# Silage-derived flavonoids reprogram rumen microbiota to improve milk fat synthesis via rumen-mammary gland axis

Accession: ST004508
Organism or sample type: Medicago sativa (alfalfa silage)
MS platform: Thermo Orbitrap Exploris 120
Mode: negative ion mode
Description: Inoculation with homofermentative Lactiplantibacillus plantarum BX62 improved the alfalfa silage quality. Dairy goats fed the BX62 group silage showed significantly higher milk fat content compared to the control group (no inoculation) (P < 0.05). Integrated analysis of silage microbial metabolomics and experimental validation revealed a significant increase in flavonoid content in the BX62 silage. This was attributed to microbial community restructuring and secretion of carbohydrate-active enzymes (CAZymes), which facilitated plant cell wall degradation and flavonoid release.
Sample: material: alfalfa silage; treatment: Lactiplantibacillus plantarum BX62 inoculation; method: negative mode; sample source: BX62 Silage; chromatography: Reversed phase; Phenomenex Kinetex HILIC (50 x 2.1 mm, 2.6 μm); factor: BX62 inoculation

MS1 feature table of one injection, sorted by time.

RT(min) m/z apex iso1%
0.62 145.050 1.7e6 -
0.62 196.061 1.0e6 -
0.63 229.155 7.5e6 14
0.63 358.149 7.3e6 16
0.63 340.186 7.2e6 12
0.63 291.107 6.1e6 14
0.63 274.092 5.9e6 13
0.63 322.140 5.8e6 14
0.63 147.045 5.8e6 12
0.63 367.123 5.1e6 13
0.63 340.150 5.0e6 -
0.63 312.155 4.9e6 -
0.63 214.071 4.2e6 -
0.63 268.129 4.0e6 -
0.63 186.040 3.4e6 -
0.63 321.071 3.1e6 18
0.63 181.097 3.1e6 -
0.63 427.255 2.9e6 -
0.63 432.233 2.9e6 -
0.63 236.095 2.8e6 -
0.63 298.140 2.8e6 -
0.63 328.150 2.5e6 -
0.63 211.071 2.4e6 -
0.63 215.055 2.4e6 -
0.63 250.057 2.1e6 -
0.63 202.071 2.1e6 -
0.63 340.124 2.0e6 -
0.63 371.097 2.0e6 -
0.63 120.012 1.9e6 -
0.63 197.045 1.8e6 -
0.63 286.176 1.8e6 -
0.63 368.155 1.7e6 -
0.63 291.088 1.7e6 -
0.63 144.066 1.7e6 -
0.63 169.013 1.5e6 -
0.63 326.123 1.5e6 -
0.63 336.129 1.4e6 -
0.63 342.166 1.4e6 -
0.63 359.061 1.4e6 -
0.63 284.160 1.4e6 -
0.63 254.079 1.3e6 -
0.63 231.134 1.3e6 -
0.63 293.149 1.3e6 -
0.63 449.202 1.3e6 -
0.63 330.202 1.3e6 -
0.63 344.181 1.3e6 -
0.63 188.092 1.3e6 -
0.63 532.175 1.2e6 -
0.63 188.035 1.1e6 -
0.63 288.155 1.1e6 -
0.63 189.076 1.1e6 -
0.63 215.139 1.1e6 -
0.63 305.152 1.0e6 -
0.63 359.123 1.0e6 -
0.64 356.145 4.4e6 13
0.64 217.061 3.6e6 -
0.64 396.125 3.1e6 21
0.64 353.086 3.1e6 18
0.64 284.124 2.9e6 -
0.64 320.134 2.7e6 -
0.64 351.131 2.3e6 -
0.64 230.012 2.0e6 -
0.64 455.095 1.9e6 -
0.64 266.102 1.7e6 -
0.64 187.060 1.6e6 -
0.64 584.197 1.6e6 -
0.64 443.103 1.4e6 -
0.64 433.181 1.3e6 -
0.64 349.092 1.3e6 -
0.64 233.066 1.2e6 -
0.64 333.119 1.1e6 -
0.64 273.108 1.1e6 -
0.64 244.082 1.1e6 -
0.64 314.134 1.1e6 -
0.64 322.113 1.1e6 -
0.64 227.032 1.0e6 -
0.64 143.034 9.8e5 -
0.64 310.176 7.9e6 18
0.64 156.066 5.6e6 7
0.64 235.071 5.2e6 14
0.64 277.082 4.8e6 -
0.64 206.085 4.2e6 8
0.64 519.181 2.7e6 22
0.64 316.150 1.9e6 -
0.64 115.040 1.4e6 -
0.64 369.103 1.1e6 -
0.64 142.998 1.1e6 -
0.64 231.086 1.0e6 -
0.64 221.092 1.0e6 -
0.64 219.050 9.8e5 -
0.65 296.113 5.2e6 16
0.65 395.027 4.8e6 15
0.65 727.191 4.3e6 27
0.65 265.118 1.1e6 -
0.66 354.118 2.7e6 16
0.66 143.071 2.2e6 -
0.66 198.076 2.5e6 -
0.66 436.174 1.8e6 -
0.66 189.040 1.1e6 -
0.66 197.010 1.1e6 -
0.66 190.054 9.9e5 -
0.67 176.038 4.5e6 9
0.68 158.082 5.2e6 7
0.68 183.113 1.4e6 -
0.68 409.134 1.1e6 -
0.69 322.095 1.3e6 -
0.69 278.106 4.1e6 -
0.69 190.002 1.0e6 -
0.69 299.135 1.0e6 -
0.70 353.098 3.6e6 16
0.70 341.086 1.7e6 19
0.70 285.061 1.3e6 -
0.70 313.056 1.3e6 -
0.71 221.102 2.5e6 -
0.71 343.069 2.4e6 10
0.71 96.969 1.8e6 -
0.71 434.129 1.2e6 -
0.71 386.999 1.4e6 -
0.71 330.166 1.1e6 -
0.71 259.118 9.9e5 -
0.72 302.135 3.3e6 12
0.72 259.075 1.3e6 -
0.73 175.097 1.4e6 -
0.74 356.145 1.5e6 15
0.75 149.027 2.1e6 -
0.76 291.098 8.0e6 16
0.76 237.080 1.1e6 -
0.77 287.066 3.8e6 17
0.77 220.064 1.6e6 -
0.77 261.006 1.4e6 -
0.77 359.061 1.3e6 -
0.78 279.084 1.6e6 -
0.79 324.192 5.2e6 16
0.79 353.086 2.9e6 19
0.79 175.060 2.3e6 -
0.79 201.037 1.8e6 -
0.80 188.092 7.1e6 8
0.80 253.034 1.7e6 14
0.82 158.082 6.8e6 8
0.82 222.076 3.6e6 16
0.82 229.070 1.4e6 -
0.82 305.159 1.1e6 -
0.83 184.061 2.9e6 11
0.84 379.112 2.6e6 21
0.84 163.039 1.2e6 -
0.84 265.032 1.2e6 -
0.84 307.056 1.0e6 -
0.85 248.059 3.1e6 10
0.85 107.013 1.9e6 -
0.85 230.048 1.9e6 -
0.85 195.065 1.7e6 12
0.85 79.019 1.6e6 -
0.85 97.029 1.3e6 -
0.86 152.011 7.3e6 9
0.86 355.066 4.0e6 17
0.86 109.029 2.6e6 -
0.86 151.003 2.2e6 10
0.86 252.087 1.6e6 -
0.86 125.024 1.4e6 -
0.86 329.027 1.0e6 -
0.87 379.090 1.3e6 -
0.87 238.069 1.3e6 -
0.90 374.170 2.1e6 -
0.90 217.107 1.5e6 -
0.90 328.150 1.2e6 -
0.90 225.076 1.2e6 -
0.90 259.129 3.7e6 12
0.90 303.118 1.1e6 -
0.92 727.191 1.3e6 -
0.94 280.081 3.6e6 -
0.94 403.170 1.4e6 21
0.94 262.071 1.0e6 -
0.99 397.160 1.9e6 -
1.00 114.056 7.6e6 -
1.00 169.013 4.8e6 -
1.00 357.084 2.9e6 -
1.00 203.092 1.9e6 11
1.00 204.079 1.8e6 -
1.00 431.228 1.2e6 -
1.01 521.124 3.2e6 -
1.01 239.058 1.8e6 14
1.01 668.178 1.2e6 52
1.02 261.040 3.2e6 15
1.02 323.030 1.6e6 -
1.02 445.127 2.9e6 27
1.03 255.053 2.7e6 -
1.03 453.210 2.1e6 -
1.03 655.224 2.0e6 38
1.03 116.050 1.1e6 -
1.03 665.179 1.0e6 -
1.04 75.008 1.8e6 -
1.06 190.002 1.1e6 -
1.06 220.064 4.1e6 -
1.08 315.095 2.6e6 -
1.08 198.032 2.6e6 10
1.08 317.134 1.1e6 17
1.09 293.113 3.8e6 16
1.10 291.097 2.1e6 -
1.10 285.084 2.1e6 16
1.10 181.013 1.4e6 10
